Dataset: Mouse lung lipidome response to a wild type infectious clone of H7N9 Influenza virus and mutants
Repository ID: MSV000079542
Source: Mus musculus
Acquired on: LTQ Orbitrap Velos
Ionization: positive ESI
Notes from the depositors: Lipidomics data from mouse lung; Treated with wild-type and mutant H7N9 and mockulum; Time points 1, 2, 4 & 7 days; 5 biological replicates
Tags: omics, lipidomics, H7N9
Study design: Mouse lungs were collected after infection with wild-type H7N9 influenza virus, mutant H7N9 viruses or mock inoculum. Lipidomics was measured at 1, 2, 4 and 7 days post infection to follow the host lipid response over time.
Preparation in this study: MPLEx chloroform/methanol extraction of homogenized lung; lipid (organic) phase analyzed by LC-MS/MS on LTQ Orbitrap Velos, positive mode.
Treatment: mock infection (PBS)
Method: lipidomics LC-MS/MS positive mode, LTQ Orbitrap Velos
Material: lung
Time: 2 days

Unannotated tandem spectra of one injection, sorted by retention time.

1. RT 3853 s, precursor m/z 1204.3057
267.048 (15), 281.108 (42), 281.838 (20), 325.034 (36), 355.191 (92), 371.067 (49), 429.223 (34), 445.192 (26), 513.484 (38), 725.703 (17), 756.621 (18), 776.725 (22), 784.716 (19), 841.052 (15), 972.917 (25), 977.685 (17), 991.278 (17), 996.005 (16), 1002.230 (18), 1032.482 (32), 1070.208 (31), 1090.234 (15), 1107.337 (19), 1124.418 (15), 1130.337 (19), 1144.115 (64), 1186.206 (100), 1187.101 (48)

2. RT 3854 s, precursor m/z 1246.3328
427.442 (16), 613.461 (32), 701.864 (36), 793.701 (100), 841.153 (68), 844.549 (40), 913.584 (17), 918.792 (32), 945.771 (25), 962.977 (38), 998.976 (18), 1019.004 (20), 1032.233 (28), 1047.985 (27), 1094.063 (39), 1101.006 (16), 1116.908 (16), 1142.403 (29), 1184.329 (19), 1188.035 (58), 1190.191 (59), 1199.212 (25), 1201.985 (75), 1210.534 (60), 1212.411 (23), 1217.485 (66), 1229.159 (19), 1230.300 (52)

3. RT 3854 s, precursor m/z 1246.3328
580.488 (14), 583.686 (43), 634.575 (56), 729.832 (45), 741.943 (42), 743.813 (58), 815.825 (21), 836.143 (26), 840.002 (31), 861.947 (30), 916.158 (17), 938.135 (37), 939.921 (16), 997.893 (22), 1000.257 (38), 1028.561 (25), 1043.475 (35), 1082.266 (23), 1100.066 (39), 1114.080 (20), 1131.085 (43), 1149.217 (27), 1165.497 (59), 1184.372 (35), 1186.296 (100), 1188.160 (28), 1201.751 (26), 1204.904 (14)

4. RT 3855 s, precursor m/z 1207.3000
266.856 (41), 282.098 (39), 327.052 (21), 341.124 (20), 343.117 (21), 371.157 (100), 372.201 (26), 431.272 (50), 432.158 (27), 445.183 (67), 447.232 (38), 504.151 (22), 520.389 (28), 569.635 (24), 572.345 (36), 775.565 (50), 894.701 (17), 902.931 (24), 939.022 (49), 950.142 (63), 996.696 (51), 1051.734 (24), 1119.156 (17), 1145.926 (24), 1149.655 (17), 1172.286 (41), 1175.078 (35), 1190.168 (42)

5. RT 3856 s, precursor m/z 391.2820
113.089 (33), 149.004 (99), 166.995 (23), 261.007 (21), 279.136 (100), 373.326 (9)

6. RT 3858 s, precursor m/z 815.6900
184.043 (100), 185.008 (9), 185.989 (3), 630.629 (7), 755.873 (3), 796.797 (6), 797.771 (16), 815.683 (12)

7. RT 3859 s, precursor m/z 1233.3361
371.254 (14), 430.692 (14), 520.287 (14), 559.594 (17), 603.690 (14), 627.307 (20), 647.502 (19), 670.092 (21), 812.966 (18), 836.778 (15), 858.017 (17), 875.207 (13), 877.626 (18), 926.949 (17), 958.099 (20), 1034.977 (17), 1060.181 (16), 1073.202 (13), 1127.065 (20), 1131.208 (12), 1146.296 (13), 1151.868 (34), 1159.122 (14), 1187.775 (13), 1215.125 (100), 1215.924 (13), 1216.652 (12), 1217.819 (17)

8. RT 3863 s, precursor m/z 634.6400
264.281 (56), 265.261 (55), 266.260 (11), 282.264 (8), 283.262 (7), 368.447 (3), 369.405 (5), 603.731 (15), 604.718 (10), 614.873 (3), 615.730 (100), 616.655 (66), 617.387 (3)

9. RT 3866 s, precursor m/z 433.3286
85.087 (33), 99.113 (15), 127.086 (57), 141.090 (62), 149.022 (21), 209.026 (3), 210.955 (6), 275.122 (93), 287.765 (2), 289.128 (100), 290.024 (2), 293.170 (27), 307.184 (22), 318.977 (7), 320.966 (49), 321.896 (3), 322.951 (35), 345.188 (4), 370.342 (2), 373.351 (2), 377.135 (3), 387.399 (3), 388.403 (3), 414.499 (3), 415.430 (17), 416.390 (6), 424.756 (2)

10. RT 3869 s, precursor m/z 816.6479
183.963 (100), 184.926 (12), 186.017 (4), 561.595 (3), 632.622 (2), 676.712 (3), 756.633 (2), 757.707 (4), 758.625 (3), 798.757 (6), 799.758 (7)

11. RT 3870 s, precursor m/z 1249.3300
575.768 (28), 622.542 (21), 657.671 (19), 740.724 (22), 795.793 (23), 804.802 (20), 915.759 (31), 930.063 (23), 947.852 (38), 970.983 (27), 1006.764 (54), 1016.272 (23), 1038.636 (34), 1052.989 (37), 1119.159 (18), 1138.990 (18), 1156.035 (67), 1158.242 (23), 1160.859 (31), 1187.494 (61), 1189.194 (34), 1191.573 (72), 1192.244 (29), 1205.055 (36), 1213.083 (26), 1217.260 (31), 1219.751 (46), 1231.276 (100)

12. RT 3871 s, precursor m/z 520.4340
390.394 (3), 421.428 (2), 457.311 (4), 460.424 (4), 461.454 (2), 462.445 (3), 475.358 (100), 476.109 (6), 501.607 (7), 502.533 (24), 503.473 (17)

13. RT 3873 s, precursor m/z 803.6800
183.993 (100), 184.987 (21), 186.051 (7), 547.570 (4), 549.535 (4), 661.634 (4), 662.680 (46), 679.685 (3), 743.793 (2), 759.652 (4), 760.633 (8), 784.798 (11), 785.750 (33), 786.645 (3)

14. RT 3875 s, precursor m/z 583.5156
195.014 (11), 239.203 (8), 267.268 (63), 279.321 (14), 282.173 (10), 285.216 (100), 325.226 (11), 327.327 (16), 337.302 (18), 367.346 (11), 395.282 (15), 425.310 (10), 451.492 (10), 453.356 (9), 471.451 (8), 495.548 (12), 507.227 (9), 509.490 (19), 520.607 (19), 523.504 (40), 525.554 (14), 535.317 (8), 537.675 (12), 538.562 (35), 541.344 (8), 547.714 (20), 565.559 (80), 566.472 (36)

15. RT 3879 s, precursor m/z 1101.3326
149.044 (2), 163.059 (6), 221.084 (2), 223.062 (5), 225.040 (3), 237.078 (100), 238.078 (31), 239.074 (19), 240.077 (4), 311.097 (3), 359.202 (2), 923.154 (2), 1036.138 (2)

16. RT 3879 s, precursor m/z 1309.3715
324.360 (6), 326.964 (7), 340.983 (29), 355.364 (6), 356.021 (20), 357.081 (22), 431.176 (24), 447.257 (23), 451.275 (7), 503.150 (15), 521.119 (8), 533.256 (8), 621.525 (6), 855.024 (12), 930.253 (11), 946.940 (6), 989.878 (12), 1044.286 (11), 1048.233 (6), 1054.052 (6), 1112.243 (12), 1133.091 (19), 1134.431 (22), 1261.427 (100), 1267.969 (8), 1274.572 (6), 1275.327 (25), 1292.198 (20)

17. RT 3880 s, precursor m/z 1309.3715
296.155 (4), 327.145 (4), 355.183 (3), 356.252 (3), 371.212 (3), 430.013 (10), 503.232 (9), 519.431 (5), 712.521 (6), 758.693 (8), 860.897 (6), 876.947 (5), 926.189 (4), 978.796 (6), 981.034 (9), 981.956 (8), 995.881 (5), 1154.337 (5), 1173.494 (6), 1179.552 (5), 1229.759 (26), 1248.991 (7), 1252.211 (5), 1259.138 (22), 1260.379 (100), 1274.349 (7), 1291.239 (54), 1292.330 (25)

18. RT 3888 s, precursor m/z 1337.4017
283.336 (15), 340.966 (24), 355.154 (49), 356.095 (49), 357.092 (28), 429.170 (39), 431.166 (18), 447.281 (15), 494.379 (15), 503.214 (90), 504.090 (24), 505.163 (52), 577.077 (12), 597.863 (11), 628.698 (12), 720.804 (20), 815.091 (15), 937.549 (18), 1183.535 (15), 1228.016 (11), 1245.093 (27), 1261.275 (15), 1267.325 (13), 1275.450 (100), 1281.111 (10), 1297.274 (20), 1320.258 (11), 1322.115 (20)

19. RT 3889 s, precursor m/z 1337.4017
294.913 (15), 355.146 (100), 356.088 (37), 371.264 (18), 429.112 (79), 430.148 (22), 445.182 (29), 503.226 (67), 504.200 (42), 577.181 (13), 754.498 (12), 812.954 (19), 901.876 (33), 916.645 (13), 1021.373 (19), 1174.549 (15), 1219.319 (20), 1242.608 (11), 1259.417 (12), 1260.324 (77), 1261.228 (20), 1272.911 (12), 1273.981 (26), 1274.618 (55), 1277.108 (15), 1294.294 (16), 1319.132 (40), 1320.000 (18)

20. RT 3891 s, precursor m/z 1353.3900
548.257 (14), 584.347 (8), 586.377 (12), 726.494 (25), 762.493 (21), 804.643 (18), 896.241 (31), 925.765 (19), 943.232 (11), 944.975 (16), 959.535 (13), 1021.955 (27), 1040.994 (32), 1051.084 (18), 1058.763 (33), 1095.511 (13), 1124.156 (12), 1155.919 (15), 1195.461 (29), 1202.174 (11), 1210.916 (16), 1223.410 (19), 1252.741 (27), 1266.648 (47), 1281.009 (19), 1317.276 (24), 1335.326 (100), 1336.384 (40)

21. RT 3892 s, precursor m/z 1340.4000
324.982 (59), 327.943 (71), 355.239 (70), 356.075 (37), 357.202 (37), 372.086 (43), 373.246 (70), 432.222 (66), 503.229 (41), 609.493 (54), 788.025 (67), 824.895 (35), 831.108 (64), 979.744 (61), 991.959 (57), 997.983 (41), 1026.970 (35), 1069.136 (45), 1097.211 (100), 1141.086 (61), 1159.186 (51), 1210.990 (42), 1219.307 (55), 1254.192 (54), 1263.542 (93), 1276.447 (36), 1282.216 (48), 1323.332 (58)

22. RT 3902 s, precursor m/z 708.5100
184.072 (10), 185.075 (3), 495.263 (22), 551.324 (80), 607.387 (100), 663.449 (48)

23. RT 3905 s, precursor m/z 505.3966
151.157 (4), 267.241 (4), 281.115 (7), 282.093 (7), 283.135 (6), 323.342 (6), 335.300 (4), 339.280 (7), 343.078 (4), 379.671 (4), 417.164 (10), 419.372 (5), 421.864 (5), 429.404 (4), 431.440 (4), 442.275 (4), 445.443 (11), 447.347 (9), 459.532 (8), 460.290 (30), 461.434 (5), 463.338 (4), 469.418 (8), 486.401 (6), 487.528 (100), 488.526 (15), 495.916 (7), 496.719 (5)

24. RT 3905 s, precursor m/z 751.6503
364.284 (16), 365.246 (5), 387.424 (4), 390.286 (8), 391.310 (10), 501.480 (3), 608.654 (17), 610.622 (3), 611.515 (3), 626.633 (7), 627.662 (100), 628.623 (5), 631.648 (4), 649.641 (4), 653.737 (8), 660.976 (3), 687.868 (4), 688.775 (7), 691.649 (9), 693.582 (4), 705.596 (10), 706.583 (62), 707.634 (4), 708.532 (9), 709.538 (3), 716.974 (4), 733.596 (34), 734.716 (9)

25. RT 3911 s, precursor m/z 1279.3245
325.037 (23), 341.098 (19), 355.171 (78), 357.117 (31), 371.148 (100), 372.231 (24), 406.261 (26), 429.110 (81), 445.212 (79), 446.146 (37), 447.366 (21), 504.270 (32), 505.180 (22), 658.467 (18), 703.660 (21), 777.929 (23), 866.880 (25), 915.151 (22), 922.223 (20), 923.098 (28), 1080.362 (28), 1091.719 (19), 1220.127 (54), 1220.746 (21), 1221.974 (32), 1244.771 (25), 1262.320 (96), 1263.165 (27)

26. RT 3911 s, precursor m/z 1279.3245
281.084 (11), 324.973 (17), 326.043 (11), 341.001 (19), 342.061 (12), 355.136 (70), 356.047 (20), 371.140 (40), 372.121 (29), 429.052 (39), 430.324 (16), 445.251 (51), 446.085 (20), 519.119 (14), 520.113 (15), 522.131 (11), 597.441 (14), 823.751 (11), 969.546 (11), 1046.798 (13), 1051.132 (16), 1194.945 (13), 1215.435 (12), 1217.365 (11), 1218.986 (11), 1233.325 (12), 1261.290 (100), 1262.435 (11)

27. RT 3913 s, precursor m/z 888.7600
561.597 (3), 573.569 (12), 575.576 (72), 577.595 (4), 587.514 (9), 589.542 (100), 590.408 (2), 591.557 (70), 593.579 (3), 601.583 (28), 603.476 (2), 615.569 (73), 617.578 (51), 705.723 (3), 801.660 (2), 828.647 (4), 829.649 (15), 843.780 (28), 853.833 (4), 870.005 (3), 871.061 (21), 871.844 (80)

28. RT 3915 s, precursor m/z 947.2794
546.410 (12), 551.607 (31), 590.416 (26), 591.626 (20), 637.805 (11), 643.740 (34), 661.676 (19), 665.635 (16), 673.628 (12), 690.770 (13), 695.421 (33), 757.699 (25), 759.458 (15), 766.306 (13), 784.773 (14), 809.936 (40), 837.013 (16), 847.136 (19), 865.247 (14), 867.054 (15), 882.796 (21), 883.919 (75), 887.031 (17), 887.891 (26), 902.005 (54), 903.636 (28), 928.962 (100), 930.083 (85)

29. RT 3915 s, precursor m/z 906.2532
147.065 (4), 149.044 (48), 167.054 (10), 207.031 (3), 209.010 (3), 221.083 (60), 225.042 (39), 239.093 (31), 266.997 (5), 281.050 (37), 285.008 (33), 295.102 (4), 299.060 (47), 324.985 (2), 326.965 (2), 341.016 (53), 344.974 (10), 355.068 (100), 359.026 (84), 400.983 (15), 415.034 (18), 418.993 (8), 429.086 (30), 475.000 (4), 489.051 (2)

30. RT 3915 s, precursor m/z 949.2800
286.283 (9), 341.345 (11), 443.539 (26), 480.426 (8), 533.612 (17), 599.702 (15), 604.617 (24), 613.392 (19), 647.649 (16), 667.643 (8), 677.169 (7), 777.922 (20), 793.518 (7), 809.987 (15), 829.790 (12), 838.985 (17), 842.872 (14), 860.782 (12), 861.970 (10), 864.680 (100), 865.486 (17), 875.706 (21), 888.702 (19), 891.784 (19), 913.435 (16), 930.944 (41), 931.823 (23), 932.917 (11)

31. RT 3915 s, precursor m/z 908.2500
149.044 (84), 167.054 (20), 221.083 (87), 222.083 (18), 223.079 (15), 225.042 (60), 239.093 (43), 281.049 (49), 282.050 (17), 285.008 (42), 286.008 (17), 299.060 (62), 300.060 (19), 301.057 (19), 341.016 (62), 342.016 (29), 343.014 (28), 355.068 (100), 356.068 (48), 357.065 (56), 359.026 (100), 360.027 (43), 361.024 (53), 415.034 (15), 417.031 (15), 429.086 (24), 430.087 (16), 431.084 (22)

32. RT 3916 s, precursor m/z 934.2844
355.137 (25), 429.151 (52), 556.601 (11), 577.505 (26), 578.606 (13), 601.684 (10), 606.467 (15), 632.639 (20), 651.554 (13), 673.549 (11), 799.568 (16), 822.688 (12), 823.833 (11), 836.625 (10), 852.909 (10), 859.984 (10), 870.801 (34), 872.513 (15), 873.762 (32), 874.931 (13), 876.322 (17), 888.958 (56), 890.728 (11), 897.798 (17), 898.831 (21), 900.617 (12), 915.846 (100), 916.765 (59)

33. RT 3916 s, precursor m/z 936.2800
306.060 (41), 307.049 (15), 342.084 (12), 616.530 (15), 650.776 (10), 653.629 (18), 655.320 (13), 674.883 (16), 683.397 (27), 767.443 (15), 773.880 (11), 834.697 (27), 837.019 (25), 840.846 (11), 841.726 (10), 851.794 (9), 871.004 (13), 872.986 (16), 876.869 (17), 878.781 (10), 891.237 (13), 893.055 (12), 893.956 (10), 900.091 (16), 900.745 (19), 907.915 (14), 917.832 (100), 918.721 (97)

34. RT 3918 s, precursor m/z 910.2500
149.044 (100), 151.041 (31), 221.083 (97), 222.083 (34), 223.079 (41), 225.041 (63), 227.037 (29), 239.094 (43), 281.049 (33), 282.050 (26), 283.047 (27), 285.008 (38), 287.005 (32), 299.060 (57), 300.061 (29), 301.057 (44), 341.015 (45), 342.017 (28), 343.014 (54), 355.068 (66), 356.069 (55), 357.066 (97), 358.065 (34), 359.027 (77), 360.027 (47), 361.024 (94), 362.024 (32), 431.084 (30)

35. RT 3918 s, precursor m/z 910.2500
221.042 (4), 250.981 (3), 267.104 (5), 268.996 (7), 281.061 (11), 282.074 (5), 283.057 (6), 284.093 (3), 341.069 (17), 342.045 (11), 343.058 (20), 344.052 (10), 345.123 (6), 355.103 (29), 356.107 (27), 357.091 (43), 358.079 (22), 359.081 (11), 429.110 (37), 430.146 (45), 431.143 (100), 432.134 (47), 433.147 (37), 505.231 (7), 506.282 (4), 507.209 (3), 824.835 (3), 893.233 (12)

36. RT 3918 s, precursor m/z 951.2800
306.135 (24), 429.940 (13), 457.357 (20), 477.346 (31), 535.577 (14), 564.794 (15), 605.670 (27), 627.711 (27), 635.333 (13), 648.670 (31), 649.496 (16), 691.707 (28), 695.709 (51), 713.534 (42), 755.013 (25), 764.675 (26), 767.849 (44), 850.959 (33), 861.814 (12), 864.135 (37), 865.999 (29), 881.000 (15), 892.107 (21), 893.819 (26), 907.763 (13), 908.687 (21), 932.952 (53), 933.883 (100)

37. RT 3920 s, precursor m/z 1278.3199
281.125 (22), 324.973 (9), 341.095 (9), 355.076 (84), 371.211 (100), 429.082 (49), 445.161 (41), 445.997 (9), 503.191 (15), 627.752 (11), 669.577 (16), 803.653 (9), 852.198 (13), 888.667 (8), 921.717 (10), 937.962 (31), 971.955 (11), 995.745 (11), 1021.546 (9), 1120.172 (18), 1135.051 (10), 1215.125 (10), 1218.179 (22), 1220.212 (13), 1243.231 (12), 1243.949 (9), 1255.269 (8), 1260.094 (59)

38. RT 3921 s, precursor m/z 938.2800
306.071 (74), 307.074 (13), 402.355 (20), 571.950 (13), 593.553 (15), 624.549 (14), 635.833 (14), 639.552 (13), 640.642 (20), 653.541 (23), 654.633 (17), 656.673 (14), 682.892 (23), 685.219 (18), 720.822 (13), 737.708 (14), 756.747 (14), 835.802 (27), 836.690 (13), 850.841 (19), 851.801 (18), 875.619 (22), 877.890 (14), 878.728 (14), 892.099 (23), 893.018 (13), 919.859 (100), 920.764 (52)

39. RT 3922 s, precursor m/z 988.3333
384.341 (8), 480.118 (8), 504.570 (9), 571.717 (10), 628.603 (10), 653.691 (9), 660.518 (9), 707.681 (13), 735.644 (8), 756.734 (9), 776.847 (10), 784.582 (12), 824.804 (10), 826.820 (24), 858.167 (9), 887.074 (11), 903.536 (13), 925.037 (38), 927.956 (38), 928.878 (12), 931.787 (41), 932.763 (9), 943.124 (9), 952.272 (8), 953.722 (10), 970.093 (100), 971.203 (31), 972.142 (9)

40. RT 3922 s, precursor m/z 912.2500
149.044 (77), 151.041 (37), 221.083 (68), 222.083 (36), 223.080 (60), 225.042 (46), 227.038 (39), 239.093 (34), 241.090 (30), 283.046 (34), 287.005 (40), 299.060 (31), 300.060 (27), 301.057 (61), 343.013 (58), 344.014 (29), 345.012 (31), 355.068 (43), 356.068 (46), 357.065 (100), 358.066 (64), 359.061 (57), 360.029 (40), 361.024 (95), 362.024 (59), 363.022 (52), 431.084 (26), 433.082 (29)

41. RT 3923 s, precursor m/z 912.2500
266.996 (7), 268.963 (9), 281.085 (9), 282.024 (7), 283.033 (14), 284.065 (6), 341.108 (11), 342.009 (14), 342.997 (30), 344.001 (20), 345.003 (18), 355.067 (20), 356.089 (27), 357.089 (57), 358.054 (39), 359.077 (38), 360.067 (10), 429.154 (21), 430.137 (36), 431.108 (100), 432.101 (87), 433.103 (99), 434.100 (36), 435.117 (17), 505.188 (6), 507.131 (8), 893.916 (19), 895.107 (22)

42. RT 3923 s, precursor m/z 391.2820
113.077 (32), 149.008 (94), 167.022 (23), 261.051 (18), 279.145 (100), 373.365 (10)

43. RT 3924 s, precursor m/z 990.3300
369.430 (5), 422.456 (4), 436.300 (4), 577.472 (5), 602.704 (4), 617.612 (4), 629.574 (5), 630.541 (100), 631.634 (4), 744.705 (7), 755.647 (4), 798.919 (4), 803.627 (4), 828.555 (8), 836.815 (4), 838.115 (5), 854.574 (5), 901.981 (7), 929.856 (9), 931.706 (6), 933.588 (4), 934.923 (5), 945.001 (5), 947.135 (4), 954.969 (4), 958.881 (8), 971.911 (22), 972.861 (59)

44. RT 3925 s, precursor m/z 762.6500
184.047 (57), 185.072 (3), 263.192 (3), 435.385 (4), 437.401 (4), 463.431 (86), 464.358 (3), 465.441 (72), 466.125 (3), 489.456 (13), 491.471 (53), 493.544 (4), 517.517 (7), 519.505 (5), 545.606 (4), 547.545 (9), 573.560 (31), 575.580 (38), 577.608 (7), 601.594 (92), 602.445 (3), 607.565 (3), 621.742 (6), 629.631 (11), 663.538 (30), 717.851 (4), 727.729 (13), 745.684 (100)

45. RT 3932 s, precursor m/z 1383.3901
445.119 (14), 446.532 (14), 503.497 (16), 1154.190 (100), 1251.979 (58), 1366.852 (84)

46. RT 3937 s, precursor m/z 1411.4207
453.185 (19), 550.800 (17), 576.349 (21), 613.693 (23), 645.699 (35), 788.451 (21), 805.034 (27), 810.381 (42), 823.838 (13), 832.516 (25), 863.751 (35), 902.967 (39), 968.958 (27), 986.539 (17), 1041.891 (49), 1187.350 (26), 1224.154 (11), 1280.488 (47), 1294.608 (52), 1324.404 (40), 1338.152 (56), 1352.328 (18), 1380.237 (50), 1382.787 (13), 1394.382 (100)

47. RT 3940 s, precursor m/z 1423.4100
547.457 (76), 574.681 (55), 738.469 (43), 850.329 (58), 876.475 (22), 956.041 (93), 987.237 (33), 1041.001 (65), 1144.423 (35), 1166.626 (65), 1207.062 (70), 1251.206 (28), 1262.319 (90), 1306.075 (100), 1319.353 (89), 1333.386 (57), 1362.953 (51), 1391.167 (58), 1393.347 (67), 1406.078 (55)

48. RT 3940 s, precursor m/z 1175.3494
149.044 (3), 163.059 (5), 223.062 (10), 225.042 (3), 237.078 (100), 238.078 (22), 239.075 (13), 311.096 (7), 312.100 (2)

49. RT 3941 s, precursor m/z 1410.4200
722.811 (39), 801.353 (36), 833.553 (30), 915.937 (48), 947.699 (38), 951.934 (85), 989.742 (30), 1064.014 (43), 1092.283 (39), 1094.959 (49), 1121.070 (53), 1134.160 (24), 1186.328 (24), 1296.641 (34), 1320.271 (20), 1321.383 (24), 1338.465 (42), 1352.225 (59), 1364.668 (91), 1381.010 (27), 1392.466 (100)

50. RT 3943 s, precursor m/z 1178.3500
149.044 (2), 163.059 (7), 207.066 (2), 223.062 (6), 224.063 (3), 225.043 (5), 237.078 (100), 238.078 (33), 239.074 (35), 240.077 (6), 299.056 (2), 311.096 (4), 312.095 (3), 313.093 (2), 1157.394 (3)

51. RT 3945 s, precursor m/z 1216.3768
299.153 (62), 505.431 (55), 529.606 (25), 594.545 (27), 597.370 (29), 632.576 (33), 634.599 (61), 730.887 (87), 779.536 (40), 791.132 (79), 824.055 (64), 837.990 (35), 891.062 (54), 903.351 (41), 951.074 (84), 957.723 (76), 982.914 (64), 1004.087 (45), 1038.833 (73), 1043.237 (44), 1085.443 (39), 1130.248 (34), 1132.976 (33), 1156.120 (55), 1156.934 (100), 1172.752 (25), 1198.862 (81), 1199.932 (24)
